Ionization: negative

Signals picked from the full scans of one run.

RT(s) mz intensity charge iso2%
646 304.781 3.6e1 - -
646 302.778 2.9e1 - -
650 240.859 3.3e1 - -
660 146.896 3.8e1 - -
662 161.888 7.2e1 - -
662 340.851 2.9e1 - -
664 102.935 3.8e1 - -
667 344.840 3.6e1 - -
669 202.887 4.0e1 - -
670 144.892 3.2e1 - -
670 102.930 2.9e1 - -
671 270.856 3.0e1 - -
674 176.853 3.0e1 - -
679 100.929 3.9e1 - -
685 344.851 3.0e1 - -
688 144.891 3.4e1 - -
689 174.858 4.3e1 - -
697 159.886 6.4e1 - -
701 158.888 5.1e1 - -
701 202.885 3.7e1 - -
702 265.139 1.2e2 - -
706 429.789 3.1e1 - -
707 270.859 2.8e1 - -
710 144.893 2.9e1 - -
714 342.847 3.2e1 - -
726 340.849 2.9e1 - -
726 429.793 2.8e1 - -
727 158.887 4.8e1 - -
728 102.931 3.5e1 - -
733 176.852 3.2e1 - -
736 174.858 3.9e1 - -
753 202.886 4.0e1 - -
754 160.887 6.4e1 - -
758 340.849 2.9e1 - -
758 270.858 2.8e1 - -
762 146.894 3.4e1 - -
767 164.887 5.6e1 - -
771 311.160 4.4e1 - -
771 202.886 4.3e1 - -
773 485.267 1.2e2 - -
777 486.276 4.4e1 - -
777 146.896 2.9e1 - -
782 340.851 2.8e1 - -
784 202.889 4.3e1 - -
785 161.887 3.8e1 - -
786 311.164 3.5e1 1 -
791 117.925 2.9e1 - -
792 174.858 4.0e1 - -
799 309.165 6.1e1 - -
803 200.886 1.2e2 - -
804 202.886 3.9e1 - -
807 485.265 3.3e1 - -
811 144.889 3.0e1 - -
824 100.963 2.1e2 1 -
827 158.888 3.8e1 - -
828 485.269 3.6e1 - -
832 159.889 4.3e1 - -
840 201.886 2.9e1 - -
845 202.885 3.2e1 - -
851 158.888 3.2e1 - -
853 164.887 4.1e1 - -
864 653.244 5.5e1 - -
872 655.404 1.8e2 - -
872 353.191 4.7e1 - -
874 156.891 3.6e1 - -
880 655.396 4.6e1 - -
881 353.186 4.4e1 - -
889 240.856 3.1e1 - -
892 160.929 6.4e1 - -
892 198.890 4.9e1 1 -
895 178.939 3.6e1 - -
896 174.859 3.2e1 - -
897 242.854 4.3e1 - -
897 158.933 3.8e1 - -
898 146.893 3.0e1 - -
899 180.934 7.2e1 1 -
899 178.938 4.3e1 - -
899 325.174 3.8e1 - -
904 242.858 3.6e1 - -
905 713.154 3.5e1 - -
906 159.888 6.4e1 - -
907 325.175 4.9e1 - -
908 174.858 2.9e1 - -
909 158.888 4.1e1 - -
910 238.861 4.7e1 - -
910 242.862 3.7e1 - -
913 262.809 3.3e1 - -
916 156.892 4.4e1 - -
916 199.844 3.2e1 - -
917 457.312 3.7e1 - -
918 134.891 4.4e1 - -
918 200.850 3.1e1 - -
919 325.174 5.2e1 - -
922 164.889 4.7e1 - -
922 146.895 4.0e1 - -
926 162.888 9.0e1 - -
926 160.888 6.2e1 - -
926 161.888 4.7e1 - -
927 158.887 3.7e1 - -
929 116.922 3.1e2 - -
929 156.890 4.6e1 - -
932 144.895 4.2e1 - -
932 118.923 3.3e1 - -
934 713.165 4.3e1 - -
934 926.216 3.0e1 - -
935 242.863 3.6e1 - -
937 160.888 5.8e1 - -
937 485.267 3.8e1 - -
938 161.886 3.7e1 - -
940 325.178 3.8e1 - -
942 713.162 5.2e1 1 -
942 926.214 3.3e1 - -
945 357.146 3.5e1 - -
945 144.888 3.1e1 - -
946 355.146 6.8e1 - -
946 216.851 2.8e1 - -
950 805.599 3.0e1 - -
951 278.976 2.8e1 - -
952 117.923 7.6e1 - -
953 160.886 3.8e1 - -
955 714.161 3.6e1 - -
959 136.890 2.8e1 - -
960 160.890 4.3e1 - -
960 118.925 2.9e1 - -
964 278.980 3.0e1 - -
968 134.890 5.3e1 - -
970 325.171 3.3e1 - -
972 234.812 4.2e1 - -
975 216.846 3.1e1 - -
977 178.836 3.0e1 - -
978 655.409 3.0e1 - -
979 278.982 3.5e1 - -
983 925.215 4.3e1 - -
984 101.930 5.7e1 - -
984 713.167 4.5e1 - -
984 397.216 3.4e1 - -
984 218.820 2.9e1 - -
985 134.892 4.2e1 - -
986 691.509 2.8e1 - -
987 200.851 1.6e2 - -
987 201.852 5.3e1 - -
987 182.982 4.2e1 - -
988 100.929 2.7e2 - -
988 926.219 3.1e1 - -
990 713.158 3.9e1 - -
993 805.602 3.6e1 - -
995 199.844 7.3e1 - -
996 383.698 5.0e1 - -
997 184.859 3.7e1 - -
1003 713.168 4.3e1 - -
1004 397.214 3.1e1 - -
1005 126.902 3.0e1 - -
1012 437.323 3.3e1 - -
1017 791.475 3.3e2 - -
1017 719.419 1.8e2 - -
1018 115.914 4.8e2 - -
1018 117.920 6.5e1 - -
1018 713.169 6.1e1 - -
1018 925.203 6.1e1 - -
1019 242.169 7.2e1 - -
1019 199.845 6.4e1 - -
1019 113.922 5.4e1 - -
1019 178.838 4.1e1 - -
1019 160.888 2.9e1 - -
1021 293.170 1.3e2 - -
1021 184.859 3.2e1 - -
1024 805.596 7.8e1 1 -
1026 925.215 5.3e1 - -
1027 134.892 2.9e1 - -
1033 258.974 3.0e1 - -
1037 182.983 5.2e1 - -
1041 278.978 5.4e1 - -
1045 713.164 6.1e1 - -
1045 219.977 3.3e1 - -
1046 715.158 3.0e1 - -
1048 925.204 7.2e1 1 27
1048 278.977 5.3e1 - -
1048 714.163 3.5e1 - -
1049 691.520 4.0e1 - -
1051 199.844 2.9e1 - -
1052 807.613 3.3e1 - -
1054 441.239 3.7e1 - -
1054 162.887 3.2e1 - -
1056 258.972 3.0e1 - -
1057 325.170 3.1e1 - -
1058 169.872 5.7e1 - -
1058 485.264 4.9e1 - -
1058 167.874 4.1e1 - -
1061 452.912 6.9e1 - -
1061 656.866 3.7e1 - -
1062 316.939 7.9e1 - -
1062 384.927 6.5e1 - -
1062 520.897 5.4e1 - -
1062 588.881 4.9e1 - -
1063 112.981 2.1e2 - -
1063 248.952 1.0e2 - -
1063 160.903 9.2e1 - -
1063 180.969 4.0e1 - -
1063 655.393 3.3e1 - -
1064 144.917 3.8e1 - -
